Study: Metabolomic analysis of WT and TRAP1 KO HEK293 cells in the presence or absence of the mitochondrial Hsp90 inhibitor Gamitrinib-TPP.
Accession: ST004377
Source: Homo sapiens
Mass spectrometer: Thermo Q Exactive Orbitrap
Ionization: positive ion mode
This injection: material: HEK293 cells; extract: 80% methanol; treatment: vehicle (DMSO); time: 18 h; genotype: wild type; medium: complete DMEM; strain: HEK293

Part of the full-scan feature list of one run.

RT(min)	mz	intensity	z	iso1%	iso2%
8.70	756.116	2.4e4	-	-	-
8.70	456.065	2.4e4	-	-	-
8.70	742.138	2.2e4	-	-	-
8.70	613.107	2.1e4	-	-	-
8.70	643.062	2.1e4	-	-	-
8.70	193.143	1.9e4	-	-	-
8.70	135.067	1.9e4	-	-	-
8.72	627.087	1.1e5	1	28	-
8.72	269.044	6.5e4	-	-	-
8.72	621.069	4.4e4	-	-	-
8.72	385.101	3.9e4	-	-	-
8.72	772.093	3.1e4	-	-	-
8.72	261.088	2.5e4	-	-	-
8.72	736.132	2.4e4	-	-	-
8.72	112.051	2.3e4	-	-	-
8.72	76.076	2.3e4	-	-	-
8.72	112.087	2.0e4	-	-	-
8.74	189.988	1.5e5	-	-	-
8.74	253.067	1.0e5	1	16	-
8.74	152.071	5.7e4	-	-	-
8.74	171.076	3.9e4	-	-	-
8.74	310.071	3.4e4	-	-	-
8.74	147.113	1.8e4	-	-	-
8.74	214.056	1.8e4	-	-	-
8.76	344.070	7.9e4	1	26	43
8.76	360.048	6.5e4	-	-	-
8.76	190.107	6.2e4	-	-	-
8.76	143.082	6.0e4	-	-	-
8.76	338.066	5.1e4	-	-	-
8.76	330.091	3.7e4	-	-	-
8.76	492.037	3.7e4	-	-	-
8.76	448.064	3.4e4	-	-	-
8.76	96.056	3.3e4	-	-	-
8.76	432.086	2.9e4	-	-	-
8.76	164.107	2.7e4	-	-	-
8.76	365.063	2.6e4	-	-	-
8.76	451.952	2.6e4	-	-	-
8.76	87.055	2.4e4	-	-	-
8.76	583.111	2.3e4	-	-	-
8.76	231.143	1.8e4	-	-	-
8.78	203.139	1.3e5	-	-	-
8.78	158.092	1.3e5	-	-	-
8.78	385.047	4.2e4	-	-	-
8.78	409.021	2.2e4	-	-	-
8.78	470.045	2.2e4	-	-	-
8.78	304.150	1.8e4	-	-	-
8.78	295.095	1.8e4	-	-	-
8.80	262.129	3.3e4	-	-	-
8.80	401.024	2.6e4	-	-	-
8.80	371.067	2.4e4	-	-	-
8.80	313.114	2.2e4	-	-	-
8.80	186.185	2.1e4	-	-	-
8.80	347.020	2.0e4	-	-	-
8.80	227.043	1.7e4	-	-	-
8.82	275.049	5.4e4	-	-	-
8.82	211.970	3.2e4	-	-	-
8.82	282.120	2.6e4	-	-	-
8.82	249.016	2.3e4	-	-	-
8.82	161.092	2.2e4	-	-	-
8.82	86.024	2.2e4	-	-	-
8.82	113.107	1.9e4	-	-	-
8.85	256.017	1.0e5	-	-	-
8.85	334.093	9.5e4	-	-	-
8.85	195.996	8.1e4	-	-	-
8.85	316.025	7.0e4	-	-	-
8.85	214.006	6.5e4	-	-	-
8.85	291.026	5.0e4	-	-	-
8.85	294.043	4.0e4	-	-	-
8.85	231.972	3.9e4	-	-	-
8.85	356.075	3.4e4	-	-	-
8.85	302.046	1.9e4	-	-	-
8.85	143.068	1.8e4	-	-	-
8.85	271.991	1.8e4	-	-	-
8.87	312.111	1.8e5	-	-	-
8.87	279.978	3.5e4	-	-	-
8.87	332.003	2.9e4	-	-	-
8.89	343.049	2.4e4	-	-	-
8.89	321.054	1.9e4	-	-	-
8.91	398.028	2.1e4	-	-	-
8.93	229.155	8.6e4	-	-	-
8.93	160.902	1.9e4	-	-	-
8.96	211.069	2.2e5	1	10	-
8.96	172.061	2.6e4	-	-	-
8.96	196.097	2.5e4	-	-	-
8.98	189.087	2.1e5	-	-	-
8.98	186.995	1.1e5	-	-	-
8.98	248.005	2.9e4	-	-	-
9.00	206.028	2.5e5	1	13	15
9.00	182.048	1.2e5	-	-	-
9.00	189.123	4.5e4	-	-	-
9.00	344.984	3.7e4	-	-	-
9.00	286.996	2.7e4	-	-	-
9.00	184.920	2.4e4	-	-	-
9.00	321.914	2.2e4	-	-	-
9.00	173.078	2.2e4	-	-	-
9.00	411.010	2.2e4	-	-	-
9.00	189.970	1.9e4	-	-	-
9.00	290.269	1.7e4	-	-	-
9.02	162.104	2.2e5	-	-	-
9.02	240.065	3.9e4	-	-	-
9.02	288.030	3.1e4	-	-	-
9.02	323.040	2.5e4	-	-	-
9.02	367.046	2.2e4	-	-	-
9.02	270.965	2.0e4	-	-	-
9.02	330.009	2.0e4	-	-	-
9.02	100.051	1.8e4	-	-	-
9.02	133.086	1.8e4	-	-	-
9.02	264.063	1.8e4	-	-	-
9.04	285.043	5.9e4	-	-	-
9.04	202.056	4.5e4	-	-	-
9.04	218.034	3.2e4	-	-	-
9.04	297.989	3.0e4	-	-	-
9.04	226.012	2.4e4	-	-	-
9.04	366.071	2.3e4	-	-	-
9.04	350.013	2.1e4	-	-	-
9.06	199.039	1.6e5	-	-	-
9.06	304.008	3.5e4	-	-	-
9.06	274.015	3.5e4	-	-	-
9.06	179.994	3.3e4	-	-	-
9.06	160.108	2.2e4	-	-	-
9.06	272.185	1.9e4	-	-	-
9.08	182.032	1.4e5	-	-	-
9.08	263.061	1.1e5	-	-	-
9.08	162.124	8.2e4	-	-	-
9.08	155.118	6.9e4	-	-	-
9.08	233.051	6.6e4	-	-	-
9.08	227.070	6.3e4	-	-	-
9.08	162.126	5.9e4	-	-	-
9.08	162.098	5.6e4	-	-	-
9.08	176.139	4.0e4	-	-	-
9.08	98.975	3.2e4	-	-	-
9.08	287.055	3.1e4	-	-	-
9.08	350.093	2.9e4	-	-	-
9.08	162.014	2.9e4	-	-	-
9.08	173.128	2.7e4	-	-	-
9.08	162.166	2.3e4	-	-	-
9.08	168.066	2.1e4	-	-	-
9.08	118.123	2.1e4	-	-	-
9.08	239.149	2.1e4	-	-	-
9.08	309.037	1.9e4	-	-	-
9.08	182.026	1.8e4	-	-	-
9.10	163.110	2.3e5	1	7	-
9.10	207.078	1.4e5	1	12	-
9.10	200.023	1.4e5	-	-	-
9.10	124.024	1.2e5	-	-	-
9.10	224.088	9.5e4	-	-	-
9.10	361.059	6.5e4	-	-	-
9.10	232.017	5.5e4	-	-	-
9.10	185.059	4.7e4	-	-	-
9.10	339.065	3.7e4	-	-	-
9.10	279.039	3.7e4	-	-	-
9.10	230.051	3.5e4	-	-	-
9.10	351.104	3.3e4	-	-	-
9.10	301.021	3.2e4	-	-	-
9.10	164.128	2.8e4	-	-	-
9.10	281.142	2.8e4	-	-	-
9.10	304.088	2.7e4	-	-	-
9.10	355.042	2.7e4	-	-	-
9.10	374.088	2.5e4	-	-	-
9.10	466.037	2.2e4	-	-	-
9.10	391.986	2.2e4	-	-	-
9.10	334.036	2.0e4	-	-	-
9.10	171.138	1.9e4	-	-	-
9.12	302.121	1.2e5	-	-	-
9.12	252.033	1.0e5	-	-	-
9.12	79.990	5.7e4	-	-	-
9.12	389.063	5.3e4	-	-	-
9.12	274.027	5.1e4	-	-	-
9.12	180.044	3.7e4	-	-	-
9.12	268.010	3.3e4	-	-	-
9.12	277.002	3.0e4	-	-	-
9.12	339.077	2.6e4	-	-	-
9.12	324.103	2.6e4	-	-	-
9.12	153.065	2.0e4	-	-	-
9.12	228.232	2.0e4	-	-	-
9.12	166.048	1.9e4	-	-	-
9.14	207.998	1.1e5	-	-	-
9.14	395.080	1.0e5	-	-	-
9.14	250.051	9.9e4	-	-	-
9.14	203.053	6.8e4	-	-	-
9.14	147.169	5.0e4	-	-	-
9.14	320.065	4.7e4	-	-	-
9.14	367.081	4.6e4	-	-	-
9.14	466.117	3.9e4	-	-	-
9.14	152.082	3.5e4	-	-	-
9.14	369.059	3.1e4	-	-	-
9.14	200.068	2.9e4	-	-	-
9.14	553.149	2.7e4	-	-	-
9.14	249.983	2.7e4	-	-	-
9.14	361.042	2.5e4	-	-	-
9.14	610.184	2.5e4	-	-	-
9.14	592.118	2.4e4	-	-	-
9.14	148.060	2.0e4	-	-	-
9.16	280.139	2.1e5	-	-	-
9.16	327.080	1.3e5	-	-	-
9.16	384.114	5.5e4	-	-	-
9.16	373.086	5.4e4	-	-	-
9.16	199.181	5.0e4	-	-	-
9.16	118.065	3.4e4	-	-	-
9.16	576.141	3.3e4	-	-	-
